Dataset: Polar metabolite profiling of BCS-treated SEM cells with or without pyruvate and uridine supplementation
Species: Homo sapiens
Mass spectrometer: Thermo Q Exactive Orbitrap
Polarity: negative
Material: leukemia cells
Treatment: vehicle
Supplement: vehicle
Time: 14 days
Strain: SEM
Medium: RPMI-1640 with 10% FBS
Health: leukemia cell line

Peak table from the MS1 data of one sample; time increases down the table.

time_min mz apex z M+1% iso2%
18.43 302.890 6.9e4 - - -
18.45 676.696 8.4e4 1 36 24
18.46 326.852 1.3e6 1 5 13
18.46 382.818 5.5e5 1 3 19
18.46 448.789 4.1e5 1 8 19
18.46 488.782 2.5e5 1 6 22
18.46 570.729 1.6e5 - - -
18.46 161.957 1.2e5 - - -
18.46 368.842 1.1e5 - - -
18.46 304.869 7.9e4 - - -
18.48 610.723 7.5e4 - - -
18.48 692.670 6.5e4 1 33 37
18.48 504.755 1.8e5 - - -
18.48 156.952 1.5e5 - - -
18.51 342.826 8.1e5 1 3 18
18.51 222.885 5.5e5 - - -
18.51 398.792 3.8e5 1 4 27
18.51 464.763 3.2e5 1 6 28
18.51 194.908 2.4e5 - - -
18.51 200.942 1.5e5 - - -
18.51 586.702 1.2e5 - - -
18.53 520.729 1.3e5 - - -
18.54 276.853 1.2e6 1 3 -
18.54 97.984 8.1e4 - - -
18.56 198.905 1.1e6 - - -
18.56 115.076 7.0e5 - - -
18.56 87.045 3.2e5 - - -
18.56 480.737 2.4e5 - - -
18.56 320.844 1.5e5 - - -
18.56 482.735 9.3e4 - - -
18.56 602.676 9.2e4 - - -
18.59 95.986 1.1e6 - - -
18.59 154.915 9.6e5 - - -
18.59 358.799 6.5e5 1 5 28
18.59 278.852 2.7e5 - - -
18.59 156.913 1.6e5 - - -
18.59 74.968 1.2e5 - - -
18.59 536.703 1.1e5 - - -
18.59 618.652 8.5e4 - - -
18.59 141.974 7.3e4 - - -
18.59 237.864 6.9e4 - - -
18.61 139.975 8.7e5 - - -
18.61 221.890 1.0e5 - - -
18.61 580.694 6.6e4 - - -
18.61 350.870 5.9e4 - - -
18.64 292.827 6.1e5 - - -
18.64 238.859 5.7e5 - - -
18.64 129.019 4.1e5 - - -
18.64 99.009 3.0e5 - - -
18.64 414.766 2.7e5 - - -
18.64 336.817 2.3e5 - - -
18.64 294.826 1.9e5 - - -
18.64 200.903 1.6e5 - - -
18.64 416.764 1.0e5 - - -
18.64 119.002 6.9e4 - - -
18.64 338.816 6.0e4 - - -
18.66 374.773 3.3e5 - - -
18.66 496.711 2.1e5 - - -
18.66 498.708 9.1e4 - - -
18.66 436.773 6.9e4 - - -
18.66 376.771 1.2e5 - - -
18.66 552.677 6.3e4 - - -
18.71 596.668 6.3e4 - - -
18.72 121.029 5.4e5 - - -
18.72 512.685 1.1e5 - - -
18.74 430.740 1.2e5 - - -
18.74 634.625 7.1e4 - - -
18.87 129.019 4.0e5 - - -
18.87 112.988 7.3e4 - - -
18.94 366.844 1.3e5 - - -
18.94 416.842 1.2e5 - - -
18.94 432.816 1.1e5 - - -
18.94 448.789 9.8e4 - - -
18.94 294.904 8.3e4 - - -
18.94 472.808 6.1e4 - - -
18.98 121.029 6.3e5 - - -
19.00 326.852 1.9e5 - - -
19.00 99.009 2.6e5 - - -
19.03 112.988 7.5e4 - - -
19.05 244.906 2.6e5 - - -
19.15 310.877 1.6e5 - - -
19.15 400.868 1.1e5 - - -
19.15 416.842 1.1e5 - - -
19.15 350.870 1.1e5 - - -
19.15 440.860 5.9e4 - - -
19.21 129.019 4.0e5 - - -
19.21 112.988 7.4e4 - - -
19.28 334.896 1.4e5 - - -
19.28 400.868 1.2e5 - - -
19.28 440.860 7.5e4 - - -
19.37 112.988 6.6e4 - - -
19.45 112.988 8.1e4 - - -
19.47 121.029 6.3e5 - - -
19.49 294.904 2.0e5 - - -
19.49 334.896 2.0e5 - - -
19.49 400.868 1.7e5 - - -
19.49 440.861 9.3e4 - - -
19.50 366.970 8.0e4 1 17 8
19.52 91.022 1.1e6 - - -
19.63 129.019 3.9e5 - - -
19.65 115.076 6.2e5 - - -
19.65 80.965 2.9e5 - - -
19.65 99.009 2.8e5 - - -
19.65 112.988 6.8e4 - - -
19.68 91.022 1.3e6 - - -
19.81 129.019 3.6e5 - - -
